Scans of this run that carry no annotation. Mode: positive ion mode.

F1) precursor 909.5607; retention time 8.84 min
**DOMINANT (40-100%)** 909.5598
**MINOR (0-10%)** 747.5104 661.3741 660.3664 659.3622 654.3174 653.3144 313.2635 104.0803

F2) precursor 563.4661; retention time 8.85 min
**DOMINANT (40-100%)** 313.2634
**INTERMEDIATE (10-40%)** 314.2687 307.2157 233.1741 215.1634 149.1093 135.0937
**MINOR (0-10%)** 561.3956 545.4589 310.3022 282.2697 257.2318 239.2210 216.1677 205.1776 189.1455 173.1136 159.0962 147.0949 145.0781 137.1108 133.0797 131.0627 121.0758 109.0752 107.0584 95.0576 93.0412

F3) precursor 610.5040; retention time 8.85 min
**DOMINANT (40-100%)** 610.5031
**INTERMEDIATE (10-40%)** 355.1795 295.1792 193.1402 84.9994
**MINOR (0-10%)** 608.6737 608.4175 607.4202 357.1940 356.1830 354.2576 337.1716 296.1813 291.1440 258.2398 257.2341 239.2241 237.0571 194.1459 175.1296 165.1442 151.1273 149.1124 144.0785 109.0756 105.0430 95.0574 81.0419

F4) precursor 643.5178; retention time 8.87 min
**DOMINANT (40-100%)** 518.4911 500.4797 262.2397
**INTERMEDIATE (10-40%)** 519.4943 501.4839 280.2517 263.2424
**MINOR (0-10%)** 641.4290 640.5149 625.5073 522.5168 520.4975 502.4899 341.1995 339.1852 334.3014 281.2549 264.2543 256.2506 245.2099 163.1273 133.0769 126.0079 123.0924 119.0614 109.0750 107.0591 95.0579

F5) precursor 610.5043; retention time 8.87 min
**DOMINANT (40-100%)** 610.5037 295.1797
**INTERMEDIATE (10-40%)** 357.1959 355.1794 193.1399 84.9995
**MINOR (0-10%)** 608.6738 608.4317 607.4243 359.2112 356.1837 296.1823 275.2472 257.2337 239.2229 237.0602 211.1516 194.1440 175.1285 171.0448 165.1436 151.1261 149.1097 144.0795 123.0918 109.0748 95.0578 81.0406

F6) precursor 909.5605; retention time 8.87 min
**DOMINANT (40-100%)** 909.5613
**INTERMEDIATE (10-40%)** 104.0802
**MINOR (0-10%)** 907.8002 907.6802 907.6137 907.5620 906.7549 906.5863 893.6160 892.6254 888.7350 851.5486 770.4980 769.4866 747.5095 738.5458 660.3652 659.3560 653.3116 629.2343 593.4183 390.0190 321.3005 313.2637 207.9810 185.0585 184.0541 132.0794

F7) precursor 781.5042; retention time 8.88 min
**DOMINANT (40-100%)** 781.5057 184.0547
**INTERMEDIATE (10-40%)** 750.4830 749.4786 339.1851
**MINOR (0-10%)** 779.5049 778.6722 778.6127 767.5725 766.5825 751.4910 723.5296 640.5770 639.5719 435.2784 434.2722 433.2653 387.2765 361.2646 340.1880 338.1751 337.1671 196.0552 185.0586 168.0595 146.9576 121.0763 86.0682

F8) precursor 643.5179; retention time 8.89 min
**DOMINANT (40-100%)** 518.4905 500.4796 262.2397
**INTERMEDIATE (10-40%)** 519.4944 501.4828 280.2514 263.2430
**MINOR (0-10%)** 641.4365 626.5108 625.5071 520.4964 502.4866 334.3016 281.2547 256.2493 245.2119 133.0778 126.0071 119.0605 109.0749 97.0740 95.0574 83.0560 81.0406

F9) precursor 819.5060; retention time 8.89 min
**DOMINANT (40-100%)** 819.5065
**INTERMEDIATE (10-40%)** 816.6022 759.5324 517.2753 184.0542
**MINOR (0-10%)** 817.6063 801.5956 800.6049 799.5972 798.5901 763.5187 761.5399 760.5368 637.5446 636.5444 635.5358 614.5569 613.5558 544.2941 543.2895 519.2808 518.2789 333.2307 185.0587 146.9603 132.0781 104.0805 86.0676

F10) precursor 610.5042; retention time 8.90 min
**DOMINANT (40-100%)** 610.5041 295.1788
**INTERMEDIATE (10-40%)** 357.1948 355.1789 296.1815 193.1407 84.9995
**MINOR (0-10%)** 608.6745 608.4166 356.1827 354.2529 337.1670 325.2048 291.1436 257.2337 239.2225 237.0574 211.1515 194.1431 175.1291 165.1429 152.1288 151.1264 149.1106 144.0799 109.0753 95.0575 81.0399

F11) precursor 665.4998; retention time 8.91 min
**DOMINANT (40-100%)** 665.5003 559.4884 558.4845 540.4740 538.5179 147.9913
**INTERMEDIATE (10-40%)** 541.4772 539.5184 381.1959 300.2773 129.9794
**MINOR (0-10%)** 663.4430 662.4564 607.4108 560.4915 542.4824 389.1306 382.2030 373.2308 357.1026 333.1967 329.1050 321.1732 301.2827 282.2675 280.2536 262.2445 203.0881

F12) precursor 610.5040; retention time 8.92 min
**DOMINANT (40-100%)** 610.5041 295.1789
**INTERMEDIATE (10-40%)** 296.1826 193.1410 84.9996
**MINOR (0-10%)** 608.6717 551.4256 359.2131 357.1972 355.1792 325.2047 297.1840 275.2457 257.2336 239.2230 237.0591 211.1512 194.1424 175.1283 165.1438 151.1267 144.0800 133.0786 123.0921 109.0748 95.0579 83.0559 81.0404

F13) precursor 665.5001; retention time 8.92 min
**DOMINANT (40-100%)** 665.5006 559.4877 558.4850 540.4739 147.9914
**INTERMEDIATE (10-40%)** 541.4766 539.5222 538.5175 381.1967 129.9786
**MINOR (0-10%)** 663.4526 608.4146 607.4116 560.4896 542.4848 500.4748 389.1261 382.1996 373.2306 357.0981 333.2000 329.1053 321.1723 309.2092 300.2802 282.2650 203.0901 165.0706

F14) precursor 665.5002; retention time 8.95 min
**DOMINANT (40-100%)** 665.5000 558.4843 540.4733 147.9913
**INTERMEDIATE (10-40%)** 559.4871 541.4763 539.5220 538.5175 129.9788
**MINOR (0-10%)** 663.4442 608.4122 607.4126 560.4905 542.4802 518.4947 501.4865 500.4774 428.3665 397.1939 382.2016 381.1951 337.1673 321.1754 300.2782 282.2663 262.2390 203.0883 148.9945

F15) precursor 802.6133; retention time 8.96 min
**DOMINANT (40-100%)** 800.6075
**INTERMEDIATE (10-40%)** 802.6157 184.0545 104.0803
**MINOR (0-10%)** 185.0578 132.0785

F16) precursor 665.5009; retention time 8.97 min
**DOMINANT (40-100%)** 665.5005 558.4845 540.4734 147.9915
**INTERMEDIATE (10-40%)** 559.4862 541.4767 539.5209 538.5172 129.9787
**MINOR (0-10%)** 663.4286 662.4488 607.4136 560.4929 542.4808 518.4896 500.4772 428.3668 413.1866 408.2678 382.2008 381.1981 321.1705 301.2823 300.2798 262.2430 166.0015 148.9946 101.9444

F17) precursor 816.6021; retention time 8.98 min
**DOMINANT (40-100%)** 816.6021 798.5944 759.5335
**INTERMEDIATE (10-40%)** 799.5983 760.5342 635.5388 184.0544 146.9602 104.0806
**MINOR (0-10%)** 814.6136 813.6445 800.5991 795.6176 761.5411 758.5242 757.5193 687.4913 637.5453 636.5420 614.5538 613.5538 569.3083 491.2584 472.3582 185.0595 132.0785 113.1054 86.0675

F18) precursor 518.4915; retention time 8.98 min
**DOMINANT (40-100%)** 518.4895 500.4795 280.2521
**INTERMEDIATE (10-40%)** 501.4837 334.3007 281.2533 262.2408
**MINOR (0-10%)** 502.4838 263.2427 256.2484 245.2090 205.1021 163.1273 151.1245 147.0939 135.0956 133.0797 119.0615 109.0734 105.0437 97.0743 95.0587 94.0406 93.0407 91.0268 83.0573 83.0184 81.0401

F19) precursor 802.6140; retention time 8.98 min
**DOMINANT (40-100%)** 800.6071
**INTERMEDIATE (10-40%)** 802.6130 184.0544 104.0805
**MINOR (0-10%)** 185.0578 132.0782

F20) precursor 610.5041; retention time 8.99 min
**DOMINANT (40-100%)** 610.5046 295.1794 84.9994
**INTERMEDIATE (10-40%)** 297.1945 296.1807 257.2337 193.1409 144.0792 109.0752
**MINOR (0-10%)** 357.1941 356.2719 355.1810 298.1977 275.2451 258.2371 239.2222 195.1569 194.1435 177.1443 175.1282 165.1436 151.1264 123.0924 111.0915 97.0737 95.0577 83.0558 81.0404

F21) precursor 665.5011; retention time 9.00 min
**DOMINANT (40-100%)** 665.4992 558.4846 540.4734 147.9912
**INTERMEDIATE (10-40%)** 559.4872 541.4759 539.5215 538.5167 129.9790
**MINOR (0-10%)** 663.4578 662.4525 608.4133 607.4113 560.4924 542.4807 520.5005 518.4918 500.4770 408.2707 397.1935 381.1934 321.1718 300.2780 282.2658 264.2527 148.9955

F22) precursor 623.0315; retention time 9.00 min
**DOMINANT (40-100%)** 623.0319 540.0037
**INTERMEDIATE (10-40%)** 558.0148 477.9856 475.9892 455.9838 415.9686 413.9704 393.9628 207.1579
**MINOR (0-10%)** 541.0078 500.4778 457.9799 351.9518 331.9451 309.1948 289.9300 262.2396 189.1451 165.1422 144.0789 109.0748 84.9993

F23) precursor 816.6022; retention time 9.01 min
**DOMINANT (40-100%)** 816.6021 759.5326
**INTERMEDIATE (10-40%)** 799.5931 798.5944 760.5360 635.5381 184.0542 146.9599 104.0802
**MINOR (0-10%)** 814.6288 814.5502 801.5999 800.5994 795.6168 761.5386 758.5263 757.5223 687.4819 636.5394 633.5209 614.5522 613.5558 185.0596 132.0780 107.0589 86.0671 85.0726 71.0563

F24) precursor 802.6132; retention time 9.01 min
**DOMINANT (40-100%)** 800.6074
**INTERMEDIATE (10-40%)** 802.6140 184.0547 104.0803
**MINOR (0-10%)** 185.0578 132.0782

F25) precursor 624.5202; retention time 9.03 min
**DOMINANT (40-100%)** 622.0284
**INTERMEDIATE (10-40%)** 624.5199 540.0042
**MINOR (0-10%)** 558.0146 477.9854 475.9890 455.9811 393.9648 207.1572

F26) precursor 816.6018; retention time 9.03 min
**DOMINANT (40-100%)** 816.6019 759.5317
**INTERMEDIATE (10-40%)** 799.5956 798.5908 760.5349 635.5374 184.0544 146.9588 104.0804
**MINOR (0-10%)** 814.6227 813.5790 801.6109 800.5992 761.5392 758.5198 757.5212 637.5475 636.5425 633.5216 614.5556 613.5550 472.3622 185.0577 178.0851 132.0790 86.0680 85.0718 71.0535

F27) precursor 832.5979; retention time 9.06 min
**DOMINANT (40-100%)** 832.5953 830.5513 829.5471 747.5240 746.5221 706.4890
**INTERMEDIATE (10-40%)** 830.6444 829.6372 828.6354 814.5827 748.5332 707.4932 665.4971 664.4772 625.4485 624.4453 472.3489 471.3233 276.1313 184.0543 132.0771 104.0803
**MINOR (0-10%)** 815.5947 666.4945 666.4667 544.3808 540.4711 348.1568

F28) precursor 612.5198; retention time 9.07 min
**DOMINANT (40-100%)** 612.5192
**INTERMEDIATE (10-40%)** 297.1948 84.9994
**MINOR (0-10%)** 610.5041 609.4137 357.1940 356.2717 298.1979 296.1823 295.1791 275.2462 257.2338 239.2216 196.1590 195.1562 193.1407 177.1442 171.0458 165.1434 144.0795 123.0922 121.0763 111.0906 109.0754 97.0736 95.0581 83.0561 81.0402

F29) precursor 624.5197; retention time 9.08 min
**DOMINANT (40-100%)** 622.0287
**INTERMEDIATE (10-40%)** 624.5200 540.0039
**MINOR (0-10%)** 558.0145 477.9855 475.9893 455.9828 393.9631 207.1580

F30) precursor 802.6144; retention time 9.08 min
**DOMINANT (40-100%)** 800.6071
**INTERMEDIATE (10-40%)** 802.6147 184.0548 104.0804
**MINOR (0-10%)** 186.0603 185.0577 132.0783

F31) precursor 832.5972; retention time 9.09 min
**DOMINANT (40-100%)** 832.5960 829.6421 746.5229 706.4902 184.0544
**INTERMEDIATE (10-40%)** 830.6382 830.5486 829.5515 828.6347 815.5969 814.5787 747.5302 707.4966 666.4984 665.4966 664.4797 625.4536 624.4482 544.3823 348.1584 132.0789 104.0805
**MINOR (0-10%)** 786.5635 748.5244 708.4935 667.5078 540.4740 472.3552

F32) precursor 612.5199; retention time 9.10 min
**DOMINANT (40-100%)** 612.5195
**INTERMEDIATE (10-40%)** 297.1947 84.9994
**MINOR (0-10%)** 610.5029 357.1960 356.2706 355.1777 298.1980 295.1796 275.2456 257.2338 239.2226 196.1612 195.1567 193.1409 177.1444 171.0447 144.0797 135.0937 123.0930 121.0762 111.0910 111.0544 109.0746 97.0735 95.0583 83.0561 81.0398

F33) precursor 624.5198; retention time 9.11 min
**DOMINANT (40-100%)** 622.0288
**INTERMEDIATE (10-40%)** 624.5196 540.0031
**MINOR (0-10%)** 558.0149 477.9849 475.9904 455.9823 413.9702 393.9637 207.1572

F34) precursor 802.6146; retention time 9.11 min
**DOMINANT (40-100%)** 800.6072
**INTERMEDIATE (10-40%)** 802.6151 184.0544 104.0803
**MINOR (0-10%)** 185.0577 132.0786

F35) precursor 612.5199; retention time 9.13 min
**DOMINANT (40-100%)** 612.5195
**INTERMEDIATE (10-40%)** 297.1949 84.9994
**MINOR (0-10%)** 610.5027 356.2708 355.1800 298.1988 295.1792 275.2463 257.2341 240.2261 239.2219 196.1605 195.1565 178.1474 177.1448 153.1428 144.0793 135.0939 125.0720 123.0919 121.0766 111.0906 109.0749 97.0737 95.0579 86.0034 83.0563

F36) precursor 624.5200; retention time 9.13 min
**DOMINANT (40-100%)** 622.0289
**INTERMEDIATE (10-40%)** 624.5199 540.0041
**MINOR (0-10%)** 558.0150 477.9855 475.9907 455.9833 393.9637 207.1583 165.1431

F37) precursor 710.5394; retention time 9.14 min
**DOMINANT (40-100%)** 710.5389
**INTERMEDIATE (10-40%)** 708.1723 707.1713 647.5426 646.5391 454.2914 390.2935
**MINOR (0-10%)** 708.5222 707.5063 707.4556 695.5122 648.5450 644.5250 456.2910 455.2934 428.3704 416.3124 408.3036 405.3332 392.3038 391.2957 382.2049 381.2022 353.3139 352.3127 262.2406 184.0552 108.0212

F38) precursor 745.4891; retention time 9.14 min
**DOMINANT (40-100%)** 745.4890 184.0546
**INTERMEDIATE (10-40%)** 493.2744
**MINOR (0-10%)** 494.2769 428.3676 185.0580

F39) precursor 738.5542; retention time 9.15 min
**DOMINANT (40-100%)** 260.2240 184.0551
**INTERMEDIATE (10-40%)** 736.5103 613.5551 558.4874 540.4756 522.4669 376.3103 361.2652 280.2509 243.1963
**MINOR (0-10%)** 735.4971 679.4679 541.4760 450.2684 449.2620 394.3265 377.3169 362.2700 309.2305 293.2716 278.2362 261.2285 215.1640 185.0588 109.0733 105.0436 95.0581

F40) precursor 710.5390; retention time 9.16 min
**DOMINANT (40-100%)** 710.5377
**INTERMEDIATE (10-40%)** 647.5430 646.5384
**MINOR (0-10%)** 708.5250 708.1719 707.4886 707.1715 695.5095 648.5449 456.2873 455.3026 454.2946 428.3668 416.3174 408.3015 403.1067 393.3105 392.3062 391.2932 390.2903 382.2032 381.2016 353.3148 352.3134 184.0538 109.0746 108.0192

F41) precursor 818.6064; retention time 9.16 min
**DOMINANT (40-100%)** 818.6090 816.6026 759.5313 184.0544
**INTERMEDIATE (10-40%)** 799.5974 798.5902 760.5365 635.5372 146.9599 132.0786 104.0804
**MINOR (0-10%)** 815.5865 800.5978 763.5086 761.5395 758.5293 757.5197 636.5425 614.5549 613.5542 472.3597 185.0569 105.0830 86.0684

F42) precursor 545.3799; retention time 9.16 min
**DOMINANT (40-100%)** 545.3802
**INTERMEDIATE (10-40%)** 543.3996 289.1301
**MINOR (0-10%)** 542.5504 542.4325 542.3866 443.3026 347.1652 341.2050 273.1777 251.0771 236.1295 217.1766 213.1444 203.0878 173.1123 172.1006 164.1271 162.0904 159.0947 147.0953 145.0767 137.0368 123.0195 121.0775 119.0636 109.0752 95.0579

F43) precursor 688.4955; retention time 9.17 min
**DOMINANT (40-100%)** 688.4890 368.3086 350.2972
**INTERMEDIATE (10-40%)** 686.5220 686.4459 685.5281 685.4465 624.4946 439.3003 438.2945 433.3127 432.3075 414.2977 369.3110 356.1835 169.9751 108.0211
**MINOR (0-10%)** 625.5023 606.5443 588.5413 566.5442 415.3002 355.2161 354.2058 353.2005 351.2999 332.2860 239.2256

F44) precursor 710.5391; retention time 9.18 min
**DOMINANT (40-100%)** 710.5379 646.5389
**INTERMEDIATE (10-40%)** 647.5427
**MINOR (0-10%)** 708.5195 708.1730 707.5269 707.4839 707.1736 695.5179 648.5412 464.3270 455.2981 454.2893 428.3653 409.3046 408.3008 403.1064 393.3086 392.3063 391.2894 390.2901 361.2648 353.1646 352.3121 333.2037 291.2557 184.0553

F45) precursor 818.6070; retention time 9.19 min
**DOMINANT (40-100%)** 818.6061 816.6017 759.5314 184.0546
**INTERMEDIATE (10-40%)** 799.5952 798.5925 760.5349 635.5402 146.9593 132.0785 104.0804
**MINOR (0-10%)** 815.5803 800.5983 763.5168 761.5423 757.5157 636.5385 614.5601 613.5564 178.0881 86.0683

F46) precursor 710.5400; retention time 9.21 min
**DOMINANT (40-100%)** 710.5381
**INTERMEDIATE (10-40%)** 647.5427 646.5397 390.2906
**MINOR (0-10%)** 708.6168 708.5175 708.1719 707.4995 707.1719 695.5143 648.5453 644.5248 630.5463 575.5027 530.4906 489.4285 456.2953 455.2975 454.2900 428.3691 392.3055 391.2939 353.1637 333.1987 277.2595 276.2571 259.2285 184.0546

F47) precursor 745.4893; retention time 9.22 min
**DOMINANT (40-100%)** 745.4890 184.0546
**INTERMEDIATE (10-40%)** 497.3061
**MINOR (0-10%)** 742.5766 498.3082 489.2430 428.3684 313.2647 185.0570

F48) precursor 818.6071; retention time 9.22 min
**DOMINANT (40-100%)** 818.6065 816.6030 759.5337 184.0548
**INTERMEDIATE (10-40%)** 799.5945 798.5898 760.5348 750.5520 635.5406 146.9595 132.0783 104.0805
**MINOR (0-10%)** 815.5816 800.5999 763.5145 761.5388 758.5261 757.5156 751.5547 637.5424 636.5412 614.5626 613.5566 178.0878 105.0844 86.0673

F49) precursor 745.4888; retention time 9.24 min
**DOMINANT (40-100%)** 184.0544
**INTERMEDIATE (10-40%)** 745.4892
**MINOR (0-10%)** 497.3033 489.2420 428.3675 185.0574

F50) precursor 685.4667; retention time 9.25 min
**DOMINANT (40-100%)** 685.4658
**INTERMEDIATE (10-40%)** 682.6014 429.2187 369.1958
**MINOR (0-10%)** 683.6013 683.5233 683.4421 682.5062 682.4379 627.4484 626.4424 625.4439 624.4943 438.3015 430.2222 414.2976 387.2091 370.1999 367.2819 350.2989 343.1789 339.2412 329.1996 297.1721 255.1540 213.1133 191.0893 84.9992

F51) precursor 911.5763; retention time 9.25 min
**DOMINANT (40-100%)** 911.5756
**MINOR (0-10%)** 749.5219 661.3664 660.3683 659.3615 656.3389 655.3297 518.3458 314.2682 313.2670 104.0802

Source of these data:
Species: Sarcophyton glaucum
Acquired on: maXis
Sample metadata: setting: Peleliu; method: C18 reverse phase, ESI positive, maXis; latitude and longitude as deposited: 6.98 N, 134.22 E; extract: dichloromethane-methanol (1:1); strain: S. glaucum clade F; material: soft coral crude extract
Data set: Sarcophyton coral samples from Palau
